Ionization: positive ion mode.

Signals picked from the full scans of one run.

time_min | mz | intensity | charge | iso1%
18.05 | 383.835 | 1.4e1 | - | -
18.05 | 172.957 | 1.2e1 | - | -
18.05 | 134.476 | 1.2e1 | - | -
18.06 | 338.843 | 5.0e1 | - | -
18.06 | 156.968 | 2.7e1 | - | -
18.06 | 136.459 | 2.0e1 | - | -
18.06 | 211.931 | 1.2e1 | - | -
18.07 | 293.847 | 4.6e1 | - | -
18.07 | 125.471 | 2.1e1 | - | -
18.07 | 276.896 | 1.8e1 | - | -
18.07 | 191.932 | 1.2e1 | - | -
18.08 | 145.928 | 2.7e1 | - | -
18.08 | 174.452 | 1.2e1 | - | -
18.09 | 412.753 | 1.9e1 | - | -
18.09 | 236.940 | 1.9e1 | - | -
18.10 | 165.448 | 4.9e1 | - | -
18.10 | 262.859 | 1.1e1 | - | -
18.10 | 144.935 | 2.1e1 | - | -
18.10 | 404.807 | 1.2e1 | - | -
18.10 | 578.645 | 1.1e1 | - | -
18.11 | 414.744 | 4.7e1 | - | -
18.11 | 408.782 | 2.7e1 | - | -
18.11 | 184.980 | 2.5e1 | - | -
18.11 | 134.475 | 1.5e1 | - | -
18.12 | 223.909 | 2.3e1 | - | -
18.12 | 217.862 | 1.1e1 | - | -
18.13 | 293.850 | 5.2e1 | - | -
18.13 | 410.771 | 2.7e1 | - | -
18.14 | 117.934 | 2.0e1 | - | -
18.15 | 155.995 | 1.2e1 | - | -
18.17 | 125.470 | 1.4e1 | - | -
18.17 | 129.958 | 1.2e1 | - | -
18.18 | 287.891 | 5.6e1 | - | -
18.18 | 408.785 | 3.1e1 | - | -
18.18 | 112.016 | 1.7e1 | - | -
18.18 | 140.997 | 1.6e1 | - | -
18.18 | 125.966 | 1.2e1 | - | -
18.18 | 235.875 | 1.2e1 | - | -
18.19 | 293.846 | 4.5e1 | - | -
18.19 | 275.890 | 2.7e1 | - | -
18.19 | 145.957 | 1.7e1 | - | -
18.20 | 159.971 | 5.4e1 | - | -
18.20 | 363.790 | 3.2e1 | - | -
18.20 | 108.964 | 1.1e1 | - | -
18.21 | 259.887 | 3.5e1 | - | -
18.21 | 318.794 | 2.1e1 | - | -
18.21 | 156.968 | 1.9e1 | - | -
18.21 | 304.891 | 2.2e1 | - | -
18.21 | 453.784 | 1.7e1 | - | -
18.21 | 242.888 | 1.3e1 | - | -
18.21 | 311.856 | 1.2e1 | - | -
18.22 | 134.475 | 1.1e1 | - | -
18.23 | 263.870 | 3.7e1 | - | -
18.23 | 112.961 | 3.6e1 | - | -
18.23 | 410.763 | 2.5e1 | - | -
18.23 | 117.962 | 1.7e1 | - | -
18.24 | 143.962 | 5.6e1 | - | -
18.24 | 114.969 | 5.3e1 | - | -
18.25 | 303.880 | 2.3e1 | - | -
18.27 | 184.985 | 1.5e1 | - | -
18.27 | 153.943 | 1.4e1 | - | -
18.28 | 129.954 | 1.1e1 | - | -
18.29 | 143.959 | 5.2e1 | - | -
18.29 | 410.770 | 2.1e1 | - | -
18.29 | 218.870 | 1.1e1 | - | -
18.31 | 145.933 | 4.3e1 | - | -
18.32 | 234.945 | 2.4e1 | - | -
18.32 | 415.742 | 1.1e1 | - | -
18.32 | 146.941 | 1.4e1 | - | -
18.33 | 114.967 | 4.4e1 | - | -
18.33 | 217.858 | 1.5e1 | - | -
18.34 | 154.990 | 3.2e1 | - | -
18.34 | 235.867 | 1.6e1 | - | -
18.35 | 338.846 | 4.1e1 | - | -
18.35 | 236.942 | 1.5e1 | - | -
18.36 | 112.959 | 2.3e1 | - | -
18.38 | 112.956 | 2.2e1 | - | -
18.38 | 156.967 | 1.5e1 | - | -
18.38 | 276.896 | 1.4e1 | - | -
18.38 | 129.956 | 1.3e1 | - | -
18.38 | 163.941 | 1.2e1 | - | -
18.38 | 139.025 | 1.2e1 | - | -
18.38 | 144.936 | 1.1e1 | - | -
18.41 | 117.936 | 3.3e1 | - | -
18.41 | 241.888 | 1.8e1 | - | -
18.42 | 263.866 | 3.2e1 | - | -
18.43 | 146.941 | 2.2e1 | - | -
18.44 | 100.935 | 1.8e1 | - | -
18.45 | 137.971 | 1.2e1 | - | -
18.46 | 107.953 | 1.5e1 | - | -
18.48 | 111.968 | 2.3e1 | - | -
18.50 | 107.950 | 1.3e1 | - | -
18.51 | 287.886 | 1.8e1 | - | -
18.52 | 246.864 | 4.8e1 | - | -
18.52 | 234.948 | 1.3e1 | - | -
18.53 | 135.947 | 3.4e1 | - | -
18.53 | 338.846 | 2.9e1 | - | -
18.53 | 310.850 | 1.9e1 | - | -
18.54 | 156.968 | 1.1e1 | - | -
18.56 | 262.859 | 1.2e1 | - | -
18.56 | 116.951 | 1.1e1 | - | -
18.57 | 414.742 | 2.2e1 | - | -
18.57 | 159.968 | 2.1e1 | - | -
18.58 | 163.940 | 1.5e1 | - | -
18.59 | 293.846 | 1.2e1 | - | -
18.60 | 146.941 | 2.5e1 | - | -
18.60 | 408.778 | 1.6e1 | - | -
18.60 | 146.937 | 2.9e1 | - | -
18.60 | 235.871 | 1.1e1 | - | -
18.63 | 140.996 | 1.1e1 | - | -
18.63 | 116.948 | 1.0e1 | - | -
18.64 | 186.959 | 3.7e1 | - | -
18.65 | 241.889 | 1.1e1 | - | -
18.66 | 145.936 | 4.7e1 | - | -
18.66 | 114.964 | 2.1e1 | - | -
18.66 | 112.959 | 1.4e1 | - | -
18.67 | 338.842 | 1.5e1 | - | -
18.68 | 159.973 | 1.4e1 | - | -
18.72 | 193.919 | 2.7e1 | - | -
18.74 | 414.747 | 1.6e1 | - | -
18.76 | 135.946 | 3.4e1 | - | -
18.76 | 258.889 | 3.7e1 | - | -
18.78 | 414.741 | 1.4e1 | - | -
18.82 | 146.940 | 3.1e1 | - | -
18.82 | 111.971 | 1.3e1 | - | -
18.84 | 193.922 | 2.4e1 | - | -
18.85 | 112.960 | 1.4e1 | - | -
18.87 | 241.884 | 1.4e1 | - | -
18.87 | 107.951 | 2.9e1 | - | -
18.88 | 263.871 | 1.7e1 | - | -
18.88 | 114.965 | 1.4e1 | - | -
18.88 | 262.867 | 1.3e1 | - | -
18.89 | 338.841 | 1.4e1 | - | -
18.91 | 145.932 | 4.8e1 | - | -
18.91 | 338.849 | 1.3e1 | - | -
18.93 | 186.957 | 2.8e1 | - | -
18.96 | 135.947 | 4.1e1 | 1 | 12
18.96 | 142.961 | 2.5e1 | - | -
18.98 | 139.961 | 1.8e1 | - | -
18.99 | 159.969 | 1.3e1 | - | -
19.02 | 112.955 | 1.1e1 | - | -
19.03 | 408.793 | 1.7e1 | - | -
19.04 | 114.968 | 1.4e1 | - | -
19.05 | 107.948 | 2.3e1 | - | -
19.08 | 146.938 | 2.6e1 | - | -
19.08 | 163.943 | 2.2e1 | - | -
19.08 | 193.926 | 1.7e1 | - | -
19.08 | 263.864 | 1.3e1 | - | -
19.09 | 241.887 | 1.3e1 | - | -
19.09 | 145.932 | 4.4e1 | - | -
19.14 | 163.939 | 1.4e1 | - | -
19.18 | 258.891 | 2.2e1 | - | -
19.18 | 139.024 | 1.1e1 | - | -
19.20 | 163.943 | 1.9e1 | - | -
19.22 | 117.934 | 4.5e1 | - | -
19.22 | 135.947 | 3.7e1 | - | -
19.23 | 117.936 | 5.0e1 | - | -
19.24 | 258.887 | 2.2e1 | - | -
19.25 | 145.934 | 4.5e1 | - | -
19.25 | 186.955 | 2.7e1 | - | -
19.25 | 159.966 | 1.2e1 | - | -
19.26 | 107.951 | 2.2e1 | - | -
19.27 | 195.917 | 1.3e1 | - | -
19.32 | 142.962 | 2.0e1 | - | -
19.35 | 163.940 | 1.6e1 | - | -
19.37 | 186.954 | 2.6e1 | - | -
19.41 | 262.864 | 1.3e1 | - | -
19.42 | 145.932 | 4.2e1 | - | -
